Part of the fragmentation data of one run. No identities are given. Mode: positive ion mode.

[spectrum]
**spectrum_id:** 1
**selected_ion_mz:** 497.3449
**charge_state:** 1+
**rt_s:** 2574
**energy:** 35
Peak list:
184.0593 <27>
185.1363 <8>
479.2983 <100>

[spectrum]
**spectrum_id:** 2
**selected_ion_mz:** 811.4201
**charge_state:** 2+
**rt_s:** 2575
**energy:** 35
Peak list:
666.3198 <17>
680.2399 <52>
680.9442 <16>
723.0709 <14>
736.8064 <100>
737.4916 <38>
788.3447 <17>
789.0596 <11>
1164.7524 <12>
1165.6241 <19>

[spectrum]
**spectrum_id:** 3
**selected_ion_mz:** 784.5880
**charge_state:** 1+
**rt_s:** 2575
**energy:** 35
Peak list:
387.2755 <18>
500.3639 <21>
502.2679 <67>
504.3365 <40>
520.6385 <16>
535.5016 <20>
599.4753 <74>
632.7518 <17>
643.5526 <100>
766.2210 <37>

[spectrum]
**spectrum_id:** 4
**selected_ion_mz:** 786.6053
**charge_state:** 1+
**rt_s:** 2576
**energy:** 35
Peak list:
504.2722 <25>
522.3853 <36>
524.6085 <27>
553.6789 <100>
601.5103 <40>
627.8476 <14>
645.6773 <20>
668.5450 <29>
710.0645 <44>
768.2862 <36>

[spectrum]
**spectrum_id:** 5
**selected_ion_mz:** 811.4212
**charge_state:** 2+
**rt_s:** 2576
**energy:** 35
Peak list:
666.2209 <9>
680.3688 <47>
723.0690 <14>
728.1047 <5>
736.9335 <100>
788.3429 <14>
793.7361 <9>
1066.4155 <5>
1164.6006 <6>
1165.4783 <12>

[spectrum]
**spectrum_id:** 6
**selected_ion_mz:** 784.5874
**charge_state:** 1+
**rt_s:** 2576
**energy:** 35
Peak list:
387.1128 <43>
502.4979 <87>
504.3803 <19>
553.4290 <37>
555.2943 <30>
599.4439 <86>
642.8864 <33>
643.5306 <100>
654.5620 <17>
766.1513 <25>

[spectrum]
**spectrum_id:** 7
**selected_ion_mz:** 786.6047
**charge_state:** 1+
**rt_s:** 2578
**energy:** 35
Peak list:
504.4351 <34>
522.3143 <34>
524.3878 <8>
553.6840 <100>
601.5866 <23>
627.2460 <11>
645.2705 <22>
688.3055 <16>
742.3727 <9>
768.2215 <19>

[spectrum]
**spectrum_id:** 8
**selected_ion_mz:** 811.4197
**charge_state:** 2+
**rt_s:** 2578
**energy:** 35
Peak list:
666.2213 <14>
680.2054 <39>
680.9229 <16>
722.7709 <13>
736.8188 <100>
737.5457 <26>
788.3002 <14>
1066.4480 <8>
1165.5632 <20>
1222.4677 <8>

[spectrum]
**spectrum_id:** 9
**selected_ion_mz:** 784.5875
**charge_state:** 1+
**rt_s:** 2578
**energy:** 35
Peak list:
319.3282 <34>
387.4186 <51>
502.5506 <62>
504.3511 <100>
522.3167 <38>
599.4269 <85>
643.4814 <95>
663.3539 <40>
695.3711 <68>
766.4307 <64>

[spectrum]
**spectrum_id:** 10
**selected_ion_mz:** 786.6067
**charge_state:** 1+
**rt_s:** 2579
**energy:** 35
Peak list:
503.4479 <11>
504.3183 <32>
522.3401 <76>
553.6943 <100>
554.7819 <54>
601.5960 <16>
627.4858 <19>
645.1439 <13>
668.7348 <10>
768.3603 <33>

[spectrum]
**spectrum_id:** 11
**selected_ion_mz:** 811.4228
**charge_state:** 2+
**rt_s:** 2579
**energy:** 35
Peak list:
666.4682 <14>
680.2088 <47>
680.9959 <15>
722.7267 <13>
736.7624 <100>
737.4517 <29>
788.4885 <20>
793.9848 <10>
1165.4707 <19>
1222.5251 <9>

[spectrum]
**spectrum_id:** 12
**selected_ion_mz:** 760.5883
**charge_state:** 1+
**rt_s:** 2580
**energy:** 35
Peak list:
478.5385 <8>
504.4022 <12>
575.5458 <100>
662.2784 <4>
679.7145 <4>
742.3875 <8>
743.6688 <6>

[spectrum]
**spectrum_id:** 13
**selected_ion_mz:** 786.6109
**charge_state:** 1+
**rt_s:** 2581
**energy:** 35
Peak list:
502.2790 <11>
504.2681 <62>
522.3320 <42>
524.4472 <12>
554.1740 <100>
601.4053 <28>
603.6271 <14>
624.3787 <14>
644.9874 <35>
768.4590 <54>

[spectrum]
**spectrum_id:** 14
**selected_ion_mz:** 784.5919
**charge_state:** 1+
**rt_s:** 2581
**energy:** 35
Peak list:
502.5172 <37>
522.5313 <39>
559.6193 <19>
564.9667 <18>
591.3994 <34>
599.4685 <100>
643.3994 <77>
710.8706 <24>
732.2787 <22>
766.3112 <45>

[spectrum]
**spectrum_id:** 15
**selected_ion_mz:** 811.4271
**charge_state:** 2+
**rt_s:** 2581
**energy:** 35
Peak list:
666.2056 <8>
680.1813 <32>
680.8985 <13>
722.7574 <10>
728.3489 <7>
736.9106 <100>
788.5170 <16>
793.5743 <7>
1165.5376 <15>
1222.5391 <7>

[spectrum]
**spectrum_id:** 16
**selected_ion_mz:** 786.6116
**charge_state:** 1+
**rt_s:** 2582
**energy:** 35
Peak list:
488.9642 <20>
504.3787 <100>
522.3834 <43>
549.6034 <24>
554.5605 <18>
601.5601 <58>
624.9279 <19>
645.4407 <60>
688.3273 <22>
724.2256 <28>

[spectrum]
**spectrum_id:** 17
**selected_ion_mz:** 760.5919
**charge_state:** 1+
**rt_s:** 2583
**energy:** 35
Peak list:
223.1734 <3>
478.3113 <15>
480.2440 <5>
496.5747 <13>
504.3726 <12>
575.4765 <100>
644.5857 <6>
662.7443 <7>
742.3505 <6>

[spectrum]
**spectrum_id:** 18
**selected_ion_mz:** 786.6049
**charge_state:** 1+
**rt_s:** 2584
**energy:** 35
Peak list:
502.3373 <26>
504.1389 <46>
505.5840 <34>
522.4464 <31>
549.5789 <10>
553.7949 <100>
601.6861 <14>
644.5380 <20>
645.5262 <26>
768.2635 <61>

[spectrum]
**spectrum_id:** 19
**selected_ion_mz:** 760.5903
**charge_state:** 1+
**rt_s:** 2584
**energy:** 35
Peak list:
306.2793 <3>
478.3601 <3>
504.2353 <10>
575.4166 <100>
728.4968 <4>
742.3306 <3>

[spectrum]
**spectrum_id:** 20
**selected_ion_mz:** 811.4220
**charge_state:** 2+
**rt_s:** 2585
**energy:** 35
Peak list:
666.3447 <14>
679.9833 <16>
680.5978 <45>
722.8200 <12>
736.5843 <40>
737.2076 <100>
788.4947 <21>
793.6747 <14>
1164.6278 <10>
1165.5555 <15>

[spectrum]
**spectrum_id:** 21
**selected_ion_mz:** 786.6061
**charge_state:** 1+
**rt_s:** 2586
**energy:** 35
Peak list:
504.3513 <31>
553.5808 <100>
554.6717 <23>
574.2008 <11>
601.4639 <33>
645.4295 <12>
658.1646 <12>
688.6763 <16>
697.3195 <18>
768.3212 <47>

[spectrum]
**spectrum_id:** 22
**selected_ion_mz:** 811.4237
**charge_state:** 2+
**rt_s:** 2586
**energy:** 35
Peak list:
666.2740 <16>
680.3981 <56>
722.7811 <12>
736.7921 <100>
737.4465 <33>
788.4228 <18>
793.6118 <9>
1066.4410 <8>
1164.4635 <8>
1165.5084 <20>

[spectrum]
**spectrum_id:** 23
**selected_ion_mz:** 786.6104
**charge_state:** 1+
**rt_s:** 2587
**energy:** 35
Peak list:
339.0275 <16>
504.3474 <100>
522.4009 <44>
553.7932 <27>
558.5513 <14>
601.3575 <51>
645.3978 <28>
670.4549 <13>
750.4273 <13>
768.2870 <41>

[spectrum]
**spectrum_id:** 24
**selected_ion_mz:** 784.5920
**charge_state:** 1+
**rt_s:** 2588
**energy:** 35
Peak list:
387.3642 <33>
502.5833 <19>
522.2515 <16>
553.4058 <27>
599.4800 <97>
643.4785 <100>
662.9490 <36>
684.1547 <21>
686.2399 <19>
690.6873 <19>

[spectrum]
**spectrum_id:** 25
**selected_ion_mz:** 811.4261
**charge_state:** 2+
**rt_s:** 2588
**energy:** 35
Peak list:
666.1383 <10>
679.8057 <9>
680.4551 <42>
722.9494 <15>
736.8970 <100>
788.2728 <13>
789.0341 <7>
793.6912 <7>
1164.7246 <10>
1165.4814 <13>

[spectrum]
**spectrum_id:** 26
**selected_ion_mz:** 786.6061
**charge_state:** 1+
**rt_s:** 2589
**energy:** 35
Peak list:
504.4570 <45>
522.6309 <14>
553.5610 <55>
568.7407 <17>
601.3903 <100>
624.3281 <18>
645.4889 <24>
693.5184 <16>
750.4913 <17>
768.4703 <19>

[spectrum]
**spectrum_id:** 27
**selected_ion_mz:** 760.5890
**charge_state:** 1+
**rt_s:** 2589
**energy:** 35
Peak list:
313.1069 <6>
465.3704 <5>
478.5316 <6>
496.4595 <3>
504.3260 <7>
554.1535 <4>
575.4574 <100>
662.2383 <5>
696.1494 <3>
742.5510 <8>

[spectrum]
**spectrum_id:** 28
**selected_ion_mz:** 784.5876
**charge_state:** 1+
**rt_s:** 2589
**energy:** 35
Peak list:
387.3479 <30>
478.2850 <15>
502.3705 <45>
504.3277 <54>
599.4133 <73>
643.4678 <100>
663.3859 <23>
686.5921 <15>
724.3869 <14>
766.4042 <97>

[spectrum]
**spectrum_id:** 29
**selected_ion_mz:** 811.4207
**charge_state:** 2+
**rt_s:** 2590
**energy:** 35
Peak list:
666.3931 <14>
680.3868 <60>
722.9467 <11>
736.4477 <21>
737.0748 <100>
788.3005 <14>
789.0283 <10>
793.6751 <12>
1164.4996 <10>
1165.5643 <17>

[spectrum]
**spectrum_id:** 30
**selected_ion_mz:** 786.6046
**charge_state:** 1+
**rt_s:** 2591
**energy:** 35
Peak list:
504.4277 <37>
505.4720 <32>
522.4074 <30>
551.1517 <36>
553.4146 <100>
554.2061 <76>
601.3797 <59>
624.4783 <73>
645.1688 <72>
768.4286 <43>

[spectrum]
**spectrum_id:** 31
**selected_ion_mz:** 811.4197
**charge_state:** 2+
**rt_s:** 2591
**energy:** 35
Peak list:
666.2378 <11>
680.3707 <61>
723.0172 <15>
736.4011 <23>
737.0596 <100>
788.3172 <15>
789.0125 <9>
793.6105 <11>
1164.4921 <9>
1165.5042 <16>

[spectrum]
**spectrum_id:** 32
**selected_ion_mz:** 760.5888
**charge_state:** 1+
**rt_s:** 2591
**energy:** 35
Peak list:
422.1384 <4>
478.5193 <10>
496.2835 <6>
504.4744 <15>
537.4734 <7>
575.4257 <100>
673.0429 <4>
728.4670 <11>
742.1544 <12>
743.4245 <4>

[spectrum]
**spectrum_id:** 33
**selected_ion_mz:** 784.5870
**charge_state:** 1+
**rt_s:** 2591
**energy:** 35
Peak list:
387.3698 <14>
502.4525 <24>
504.3705 <24>
520.2321 <26>
522.2217 <22>
560.2555 <18>
599.5342 <83>
618.5015 <19>
643.4262 <100>
766.3400 <37>

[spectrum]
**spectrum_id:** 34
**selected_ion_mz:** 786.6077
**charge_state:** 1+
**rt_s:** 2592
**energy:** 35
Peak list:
504.2773 <21>
506.2801 <11>
522.4018 <12>
524.1846 <10>
553.7120 <100>
554.6548 <17>
601.2958 <12>
629.8370 <12>
645.3907 <28>
768.4337 <45>

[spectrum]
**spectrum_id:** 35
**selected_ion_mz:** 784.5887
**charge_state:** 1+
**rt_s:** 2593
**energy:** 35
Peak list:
295.2682 <15>
504.4460 <31>
520.5002 <28>
553.3645 <13>
575.4213 <13>
599.5262 <27>
601.4709 <14>
643.3632 <100>
741.3574 <28>
767.1092 <13>

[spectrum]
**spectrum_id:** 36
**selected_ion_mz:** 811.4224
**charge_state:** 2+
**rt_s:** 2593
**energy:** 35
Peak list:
666.3586 <10>
680.2419 <48>
680.9374 <11>
722.8694 <10>
736.8012 <100>
737.5303 <26>
788.3503 <14>
1066.5015 <7>
1164.4624 <9>
1165.5538 <18>

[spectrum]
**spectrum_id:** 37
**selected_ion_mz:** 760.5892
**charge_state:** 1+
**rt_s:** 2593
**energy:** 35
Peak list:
465.5296 <5>
504.4006 <12>
522.4727 <5>
547.1569 <4>
553.3568 <6>
575.5038 <100>
619.5176 <7>
662.4817 <8>
728.6560 <6>
742.3242 <11>

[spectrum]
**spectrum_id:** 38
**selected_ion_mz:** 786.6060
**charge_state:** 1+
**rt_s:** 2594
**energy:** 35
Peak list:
504.4563 <38>
506.3940 <16>
522.3061 <14>
553.5426 <100>
554.3044 <13>
601.5615 <28>
645.4379 <20>
668.6021 <13>
688.5294 <13>
768.2753 <42>

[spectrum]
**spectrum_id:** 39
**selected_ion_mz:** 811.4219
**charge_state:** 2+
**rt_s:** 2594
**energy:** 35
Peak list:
666.2062 <12>
680.2667 <54>
680.8698 <14>
722.7914 <12>
736.8135 <100>
737.4474 <37>
788.3348 <17>
793.5620 <17>
1164.6262 <11>
1165.5808 <18>

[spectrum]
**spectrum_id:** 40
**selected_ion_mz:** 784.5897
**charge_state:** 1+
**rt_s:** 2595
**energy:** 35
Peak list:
387.3444 <25>
504.2210 <36>
520.3259 <17>
522.3879 <15>
547.9572 <33>
599.4238 <34>
643.5469 <100>
709.9023 <16>
766.4616 <13>
768.2756 <14>

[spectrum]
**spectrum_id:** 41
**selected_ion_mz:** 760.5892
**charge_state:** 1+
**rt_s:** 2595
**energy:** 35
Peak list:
478.2281 <5>
496.2706 <8>
498.2432 <4>
503.1205 <5>
504.4693 <5>
537.0752 <5>
539.3067 <4>
575.4244 <100>
577.5363 <3>
619.5175 <7>

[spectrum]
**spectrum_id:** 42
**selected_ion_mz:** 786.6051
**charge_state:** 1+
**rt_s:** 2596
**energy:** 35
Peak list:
424.6602 <11>
504.4665 <43>
522.2260 <14>
553.6257 <100>
554.5074 <25>
558.8860 <14>
601.5522 <60>
645.4758 <22>
750.6134 <14>
768.2433 <68>

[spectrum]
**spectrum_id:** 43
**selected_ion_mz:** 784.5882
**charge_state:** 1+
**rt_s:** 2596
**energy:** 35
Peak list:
387.2530 <43>
502.1824 <36>
504.4308 <53>
506.5997 <35>
520.4529 <41>
522.4305 <49>
599.4165 <100>
643.3764 <94>
695.4443 <20>
766.3515 <54>

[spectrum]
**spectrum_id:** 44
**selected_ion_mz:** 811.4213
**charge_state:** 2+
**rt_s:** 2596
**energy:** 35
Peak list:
666.3877 <14>
680.1838 <37>
680.9175 <16>
722.9520 <12>
727.9993 <7>
736.9316 <100>
788.2748 <13>
793.5817 <10>
1066.4839 <7>
1165.4818 <18>

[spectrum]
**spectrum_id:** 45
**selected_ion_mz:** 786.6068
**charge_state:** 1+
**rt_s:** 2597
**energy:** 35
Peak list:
502.2517 <44>
504.4969 <81>
522.1970 <19>
553.7127 <60>
554.3613 <88>
573.9554 <44>
601.4654 <100>
624.0464 <20>
645.1786 <71>
768.3395 <48>

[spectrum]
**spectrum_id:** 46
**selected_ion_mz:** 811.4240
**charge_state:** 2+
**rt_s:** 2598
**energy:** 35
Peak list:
666.2906 <11>
680.3829 <61>
722.9741 <16>
736.8336 <100>
737.5186 <26>
788.5447 <20>
793.6017 <10>
1164.5209 <11>
1165.4900 <19>
1222.4979 <9>

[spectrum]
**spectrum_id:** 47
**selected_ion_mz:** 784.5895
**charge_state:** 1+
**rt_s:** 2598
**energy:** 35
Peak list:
387.2879 <29>
435.2917 <11>
502.4375 <29>
504.5178 <44>
522.2272 <40>
599.6630 <39>
631.8967 <16>
643.2914 <100>
686.6632 <14>
766.3747 <38>

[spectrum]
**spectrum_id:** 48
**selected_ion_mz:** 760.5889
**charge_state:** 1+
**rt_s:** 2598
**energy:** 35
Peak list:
269.2325 <4>
439.0656 <5>
478.3556 <8>
496.4149 <13>
503.6865 <7>
504.5316 <7>
575.4540 <100>
662.4294 <4>
669.8951 <7>
742.1470 <6>

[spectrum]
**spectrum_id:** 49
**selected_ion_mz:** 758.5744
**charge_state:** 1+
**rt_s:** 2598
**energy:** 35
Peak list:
478.3272 <38>
496.5495 <100>
502.2617 <64>
573.4109 <35>
575.5026 <23>
617.5694 <97>
660.5226 <28>
724.5867 <18>
736.6972 <19>
740.6888 <47>

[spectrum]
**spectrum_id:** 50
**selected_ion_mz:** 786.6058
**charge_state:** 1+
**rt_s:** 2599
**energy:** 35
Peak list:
463.1762 <18>
502.3199 <25>
504.4568 <96>
521.4813 <22>
522.5431 <24>
553.4526 <100>
601.4981 <36>
644.4783 <19>
697.2564 <16>
768.3561 <41>

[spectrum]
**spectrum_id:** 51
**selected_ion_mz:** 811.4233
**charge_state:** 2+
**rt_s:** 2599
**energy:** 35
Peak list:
666.1734 <11>
680.2401 <49>
681.0660 <13>
723.1166 <14>
736.7708 <100>
737.4778 <31>
788.3029 <15>
789.0244 <11>
793.6830 <13>
1165.5369 <14>

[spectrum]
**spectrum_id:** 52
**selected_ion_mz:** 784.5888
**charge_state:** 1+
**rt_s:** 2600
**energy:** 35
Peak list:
387.1970 <21>
502.3745 <39>
504.4170 <28>
520.3775 <15>
559.8371 <34>
560.5143 <16>
599.3984 <66>
643.4894 <100>
669.6305 <16>
766.1754 <20>

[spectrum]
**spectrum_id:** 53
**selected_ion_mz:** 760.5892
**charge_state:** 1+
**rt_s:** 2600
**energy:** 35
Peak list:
478.5755 <6>
496.0865 <11>
504.5691 <10>
547.3597 <5>
575.4734 <100>
686.7650 <4>
742.5247 <6>

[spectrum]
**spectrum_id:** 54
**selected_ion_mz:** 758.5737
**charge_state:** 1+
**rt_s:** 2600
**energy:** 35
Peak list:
455.1395 <18>
478.4984 <53>
479.4108 <27>
490.0909 <30>
496.5388 <100>
502.3795 <54>
573.4868 <29>
617.4841 <82>
629.0776 <44>
694.1241 <31>

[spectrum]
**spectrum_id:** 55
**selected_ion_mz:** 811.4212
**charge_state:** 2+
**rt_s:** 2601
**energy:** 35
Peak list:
666.2144 <12>
680.2334 <49>
680.9648 <18>
722.7823 <11>
736.7842 <100>
737.5125 <36>
788.4830 <17>
1164.6654 <9>
1165.5376 <17>
1222.5531 <8>

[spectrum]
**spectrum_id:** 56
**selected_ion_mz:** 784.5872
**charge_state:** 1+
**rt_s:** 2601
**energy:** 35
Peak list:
387.1287 <19>
502.3633 <30>
504.3881 <42>
520.3314 <28>
522.3751 <15>
573.0256 <17>
599.3289 <45>
601.5839 <17>
643.3559 <100>
741.1429 <15>

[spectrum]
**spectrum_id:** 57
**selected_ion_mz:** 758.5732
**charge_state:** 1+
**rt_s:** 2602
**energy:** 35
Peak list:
423.3144 <23>
478.5049 <48>
496.4821 <41>
502.3474 <69>
573.3339 <46>
617.5314 <100>
656.1937 <32>
660.8297 <33>
740.5320 <30>
748.9356 <22>

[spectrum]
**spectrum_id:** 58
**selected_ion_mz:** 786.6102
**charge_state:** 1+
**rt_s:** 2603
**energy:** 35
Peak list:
502.3936 <16>
504.4435 <61>
522.3090 <21>
553.7046 <100>
601.4118 <53>
624.8292 <11>
627.5520 <11>
645.2220 <23>
750.4931 <22>
768.2902 <14>

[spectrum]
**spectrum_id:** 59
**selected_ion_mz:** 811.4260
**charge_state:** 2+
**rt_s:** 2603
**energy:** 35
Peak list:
666.3954 <17>
679.8923 <13>
680.5311 <53>
722.9269 <15>
736.7776 <100>
737.5759 <36>
788.3380 <19>
789.0971 <8>
1165.4907 <14>
1222.5026 <9>

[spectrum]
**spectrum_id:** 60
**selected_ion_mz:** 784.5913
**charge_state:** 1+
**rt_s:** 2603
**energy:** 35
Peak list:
387.2489 <17>
490.7281 <16>
502.2949 <18>
504.1165 <27>
520.4143 <15>
553.3792 <23>
599.4794 <30>
642.7516 <14>
643.3984 <100>
766.5001 <12>

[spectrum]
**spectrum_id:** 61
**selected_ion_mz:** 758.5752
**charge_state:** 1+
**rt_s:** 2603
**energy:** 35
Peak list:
443.4525 <31>
478.3269 <24>
496.2631 <65>
502.2656 <100>
537.2825 <45>
559.5829 <31>
573.2325 <46>
616.3164 <23>
617.6419 <23>
740.0634 <66>

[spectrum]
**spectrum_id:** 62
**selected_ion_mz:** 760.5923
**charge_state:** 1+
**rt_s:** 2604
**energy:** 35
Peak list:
478.4582 <5>
496.0912 <6>
575.4859 <100>
619.5552 <3>
742.3616 <8>

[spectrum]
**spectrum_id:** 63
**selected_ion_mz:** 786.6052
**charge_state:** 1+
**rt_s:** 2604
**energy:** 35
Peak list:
504.4241 <53>
522.1382 <34>
523.1422 <17>
524.4554 <15>
553.5490 <100>
601.5682 <48>
627.4165 <16>
645.6437 <31>
658.5305 <20>
768.0247 <24>

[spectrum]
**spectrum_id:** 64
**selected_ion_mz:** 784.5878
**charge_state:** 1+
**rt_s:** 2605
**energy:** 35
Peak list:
387.7997 <10>
502.4104 <19>
504.5043 <32>
520.2863 <12>
522.2215 <25>
573.4334 <7>
599.4202 <26>
602.9767 <9>
643.3703 <100>
766.5732 <18>

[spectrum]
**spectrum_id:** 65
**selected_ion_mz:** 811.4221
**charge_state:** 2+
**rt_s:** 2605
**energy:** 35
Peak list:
666.2200 <11>
679.9117 <14>
680.6002 <48>
722.9438 <15>
736.4127 <24>
737.0584 <100>
788.5295 <20>
793.6004 <11>
1165.4846 <17>
1222.5189 <9>

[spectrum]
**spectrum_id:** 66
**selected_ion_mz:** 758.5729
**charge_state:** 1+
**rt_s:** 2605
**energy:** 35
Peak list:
478.4637 <30>
482.3022 <21>
496.2230 <21>
502.2902 <90>
520.3716 <24>
573.4416 <40>
578.4378 <21>
596.2853 <19>
617.3862 <100>
660.4169 <27>

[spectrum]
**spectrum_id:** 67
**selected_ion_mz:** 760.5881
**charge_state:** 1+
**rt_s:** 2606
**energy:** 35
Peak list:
445.7042 <4>
478.4666 <6>
496.3633 <9>
504.3612 <10>
535.1452 <6>
575.4656 <100>
576.2768 <6>
619.5178 <7>
662.3259 <5>
742.4305 <9>

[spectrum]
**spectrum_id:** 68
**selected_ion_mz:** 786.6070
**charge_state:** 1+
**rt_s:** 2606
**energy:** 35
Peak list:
319.3732 <16>
504.4977 <38>
522.4812 <24>
553.2872 <100>
554.1769 <72>
601.4269 <36>
645.4911 <39>
668.4664 <20>
750.2787 <25>
768.4141 <16>

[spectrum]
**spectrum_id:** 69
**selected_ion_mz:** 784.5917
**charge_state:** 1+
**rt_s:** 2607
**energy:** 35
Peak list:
387.2795 <13>
502.3189 <21>
504.3745 <14>
553.3664 <11>
599.3528 <18>
622.2533 <6>
643.3989 <100>
761.0747 <6>
766.3821 <30>
768.2129 <8>

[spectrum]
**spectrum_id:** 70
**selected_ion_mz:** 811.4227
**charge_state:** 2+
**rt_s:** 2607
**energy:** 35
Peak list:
666.6005 <12>
680.2386 <57>
680.9638 <15>
722.9913 <18>
736.7693 <100>
737.4561 <35>
788.3737 <18>
1164.5712 <8>
1165.5255 <21>
1222.5182 <7>

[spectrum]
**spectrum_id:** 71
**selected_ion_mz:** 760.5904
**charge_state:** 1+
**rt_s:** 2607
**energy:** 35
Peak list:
455.2457 <5>
496.3938 <24>
504.4179 <21>
543.5676 <6>
547.0662 <6>
575.4056 <100>
601.3836 <6>
619.3867 <6>
662.2753 <7>
742.7264 <8>

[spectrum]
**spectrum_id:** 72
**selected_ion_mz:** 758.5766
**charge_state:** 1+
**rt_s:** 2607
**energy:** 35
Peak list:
251.2202 <23>
476.4206 <47>
478.6520 <51>
496.3864 <83>
502.3547 <90>
569.4859 <28>
573.3632 <100>
617.3224 <99>
660.1187 <23>
740.2708 <29>

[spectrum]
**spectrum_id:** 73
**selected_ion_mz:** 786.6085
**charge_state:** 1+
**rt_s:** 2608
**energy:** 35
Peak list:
502.4936 <9>
504.5040 <20>
521.5709 <6>
522.3931 <10>
553.7078 <100>
601.4893 <15>
627.4282 <6>
645.4755 <6>
668.2315 <7>
768.4302 <27>

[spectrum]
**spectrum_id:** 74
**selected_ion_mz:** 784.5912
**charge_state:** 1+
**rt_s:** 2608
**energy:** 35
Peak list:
387.3419 <18>
502.4088 <23>
505.2713 <12>
520.3975 <11>
573.3271 <17>
599.3920 <28>
601.4927 <13>
643.5497 <100>
723.5103 <9>
766.4277 <17>

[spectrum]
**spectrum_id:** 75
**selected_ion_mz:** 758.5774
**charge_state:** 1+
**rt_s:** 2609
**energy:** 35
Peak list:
400.3678 <33>
496.3301 <77>
497.2230 <33>
502.4496 <100>
573.4146 <86>
609.9095 <38>
617.3600 <57>
660.3413 <36>
714.7049 <35>
740.5278 <77>

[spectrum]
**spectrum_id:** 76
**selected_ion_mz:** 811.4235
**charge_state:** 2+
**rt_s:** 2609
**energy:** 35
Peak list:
666.2519 <13>
680.1857 <49>
680.9868 <20>
722.9577 <19>
736.7669 <100>
737.4778 <32>
788.2951 <15>
788.9824 <9>
1164.6195 <12>
1165.5242 <15>

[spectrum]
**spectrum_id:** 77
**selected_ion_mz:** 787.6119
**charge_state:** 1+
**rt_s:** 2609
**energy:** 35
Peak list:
410.3962 <32>
500.4368 <30>
505.4473 <51>
523.3188 <42>
525.0215 <29>
602.5173 <59>
628.5706 <100>
669.3806 <37>
751.4050 <53>
769.3313 <95>

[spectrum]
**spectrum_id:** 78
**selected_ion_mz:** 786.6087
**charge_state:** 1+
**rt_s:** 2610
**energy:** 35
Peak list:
502.3404 <30>
504.3912 <66>
522.5284 <24>
524.4291 <22>
553.8671 <100>
601.4436 <54>
624.4260 <26>
645.4937 <24>
668.4946 <51>
768.2687 <64>

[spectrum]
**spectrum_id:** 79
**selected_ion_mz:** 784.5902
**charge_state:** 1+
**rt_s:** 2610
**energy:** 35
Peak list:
387.3853 <15>
502.3511 <15>
504.4753 <26>
520.4257 <10>
522.2948 <10>
573.2477 <26>
599.1030 <8>
643.3959 <100>
724.4990 <11>
766.5540 <28>

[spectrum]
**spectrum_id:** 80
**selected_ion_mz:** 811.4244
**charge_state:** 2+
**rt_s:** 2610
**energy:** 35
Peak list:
666.5203 <12>
680.2547 <51>
680.9905 <17>
722.9474 <16>
736.8082 <100>
737.4206 <26>
788.5112 <20>
793.7799 <13>
1164.6396 <10>
1165.5615 <18>

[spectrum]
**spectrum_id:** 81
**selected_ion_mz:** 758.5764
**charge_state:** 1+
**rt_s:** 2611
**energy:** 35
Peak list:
478.3607 <46>
496.3121 <100>
502.1603 <63>
502.8210 <28>
575.6534 <31>
617.3613 <84>
651.6050 <22>
660.3198 <61>
715.4617 <31>
740.3857 <55>

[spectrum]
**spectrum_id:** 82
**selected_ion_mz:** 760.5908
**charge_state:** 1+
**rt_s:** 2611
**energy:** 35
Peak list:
496.3209 <5>
504.3859 <4>
553.6958 <4>
555.3764 <3>
575.4316 <100>
619.4450 <4>
662.5262 <5>
670.6133 <5>
714.5266 <4>
742.3366 <6>

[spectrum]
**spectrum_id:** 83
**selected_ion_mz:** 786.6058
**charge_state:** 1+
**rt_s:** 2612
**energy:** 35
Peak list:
502.4232 <35>
504.3986 <86>
522.2692 <48>
553.9641 <100>
601.3185 <24>
627.1878 <23>
645.2761 <44>
668.4100 <72>
720.4437 <22>
768.2247 <54>

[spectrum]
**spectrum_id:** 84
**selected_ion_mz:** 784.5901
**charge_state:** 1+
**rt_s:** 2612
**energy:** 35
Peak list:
381.3984 <11>
387.3991 <23>
502.4466 <28>
504.4453 <31>
522.5746 <16>
553.3112 <27>
573.3620 <31>
599.5134 <26>
643.4838 <100>
766.4365 <37>

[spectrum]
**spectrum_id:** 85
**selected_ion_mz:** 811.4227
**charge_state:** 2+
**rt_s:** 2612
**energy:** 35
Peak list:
666.3246 <10>
680.2673 <37>
680.9628 <14>
722.7892 <8>
736.9165 <100>
788.3401 <12>
793.8668 <7>
1066.4768 <7>
1164.4924 <7>
1165.5320 <14>

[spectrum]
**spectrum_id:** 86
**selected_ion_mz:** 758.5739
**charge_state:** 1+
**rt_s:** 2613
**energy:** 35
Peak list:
249.2942 <30>
454.2176 <50>
478.3300 <47>
502.4766 <100>
573.3088 <91>
617.4796 <63>
629.8636 <45>
660.3176 <62>
737.4301 <63>
740.4042 <63>

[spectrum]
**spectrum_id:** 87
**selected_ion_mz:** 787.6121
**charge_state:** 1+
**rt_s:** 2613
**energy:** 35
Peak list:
377.7217 <32>
505.3695 <36>
554.5341 <34>
559.6965 <37>
602.3717 <100>
628.2022 <32>
646.4578 <36>
669.5905 <74>
751.1666 <46>
769.3592 <90>

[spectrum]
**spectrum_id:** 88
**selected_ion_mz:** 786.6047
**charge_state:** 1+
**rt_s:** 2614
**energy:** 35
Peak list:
504.3401 <44>
522.2039 <23>
524.2879 <17>
553.4496 <88>
601.3627 <54>
645.5294 <33>
668.4073 <100>
707.8022 <17>
750.5041 <32>
768.3121 <90>

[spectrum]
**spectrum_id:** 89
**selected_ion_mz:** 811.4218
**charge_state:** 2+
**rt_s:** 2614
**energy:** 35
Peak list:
666.2048 <14>
680.2352 <54>
680.9395 <16>
723.0017 <13>
736.7524 <100>
737.4105 <48>
788.3148 <16>
793.6517 <9>
1164.4805 <9>
1165.5060 <16>

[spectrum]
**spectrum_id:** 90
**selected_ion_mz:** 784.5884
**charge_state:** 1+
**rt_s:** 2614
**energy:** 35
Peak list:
319.3438 <10>
502.4830 <17>
504.4473 <23>
520.2495 <12>
522.3673 <28>
553.1606 <53>
599.3671 <14>
643.3807 <100>
673.4598 <10>
766.4429 <19>

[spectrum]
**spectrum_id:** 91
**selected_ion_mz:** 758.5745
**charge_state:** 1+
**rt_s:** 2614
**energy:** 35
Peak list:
311.1388 <22>
326.9791 <40>
478.4553 <38>
496.3260 <90>
502.4807 <100>
573.4843 <31>
616.5180 <32>
617.4459 <49>
715.5860 <24>
740.8484 <32>

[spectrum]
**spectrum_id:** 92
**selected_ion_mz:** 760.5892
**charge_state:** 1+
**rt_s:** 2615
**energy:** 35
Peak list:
453.3602 <4>
478.5688 <4>
496.2401 <4>
502.3332 <5>
504.3954 <12>
505.1550 <6>
575.4691 <100>
601.5635 <6>
738.3149 <7>
742.5016 <7>

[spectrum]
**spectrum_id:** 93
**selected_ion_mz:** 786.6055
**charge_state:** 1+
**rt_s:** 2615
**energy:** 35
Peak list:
504.4504 <35>
522.2993 <31>
553.4965 <52>
601.5888 <37>
627.2987 <33>
645.2955 <31>
668.4001 <100>
722.3882 <19>
750.5107 <52>
768.3234 <94>

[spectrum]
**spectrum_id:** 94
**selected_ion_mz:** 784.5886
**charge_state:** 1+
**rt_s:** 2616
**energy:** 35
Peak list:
387.2906 <17>
502.4211 <28>
504.4138 <20>
520.5090 <14>
573.8557 <10>
599.4124 <36>
601.3074 <11>
620.9285 <9>
643.4160 <100>
766.3021 <37>

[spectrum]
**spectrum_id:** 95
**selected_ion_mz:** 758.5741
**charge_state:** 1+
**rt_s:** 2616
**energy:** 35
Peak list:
441.0892 <22>
478.3582 <31>
496.3978 <26>
502.1589 <100>
564.5253 <30>
573.2421 <28>
617.3405 <73>
660.2145 <48>
660.8770 <29>
737.6013 <34>

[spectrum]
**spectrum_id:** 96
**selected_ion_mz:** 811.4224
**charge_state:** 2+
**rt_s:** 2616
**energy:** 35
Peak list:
666.3257 <18>
680.2979 <55>
681.0728 <12>
723.0215 <17>
728.0241 <9>
736.7828 <100>
737.3870 <29>
788.5468 <24>
793.7630 <10>
1165.5146 <18>

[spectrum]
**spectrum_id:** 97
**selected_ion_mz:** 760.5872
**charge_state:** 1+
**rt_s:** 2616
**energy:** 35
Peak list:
478.3325 <5>
479.5782 <8>
488.2154 <6>
496.2484 <13>
504.4644 <10>
575.4952 <100>
608.2628 <6>
619.3481 <7>
662.5258 <6>
729.1033 <5>

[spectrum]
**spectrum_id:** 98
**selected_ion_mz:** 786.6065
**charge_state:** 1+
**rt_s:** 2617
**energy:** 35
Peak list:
504.3929 <36>
522.2631 <42>
545.2820 <33>
553.7733 <79>
554.6763 <21>
624.3545 <25>
645.2055 <50>
668.4758 <100>
750.3325 <54>
768.4177 <89>

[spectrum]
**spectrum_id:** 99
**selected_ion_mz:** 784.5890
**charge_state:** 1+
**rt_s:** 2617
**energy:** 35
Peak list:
502.4831 <36>
504.0572 <29>
520.5580 <16>
522.3213 <13>
553.2360 <34>
599.5317 <28>
643.4209 <100>
748.2689 <12>
766.6490 <30>
775.4883 <17>

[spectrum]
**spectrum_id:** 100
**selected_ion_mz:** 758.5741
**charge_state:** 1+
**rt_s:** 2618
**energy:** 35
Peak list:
496.4863 <100>
502.3506 <53>
547.6026 <22>
572.8650 <25>
575.5257 <36>
617.5997 <46>
621.3134 <21>
625.3482 <31>
660.4693 <72>
740.5481 <38>

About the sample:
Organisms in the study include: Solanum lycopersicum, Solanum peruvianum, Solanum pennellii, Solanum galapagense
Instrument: LTQ-FT (Thermo Fisher Scientific)
Run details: cultivar: Micro-Tom; tissue: fruit; organism: Solanum lycopersicum
Title: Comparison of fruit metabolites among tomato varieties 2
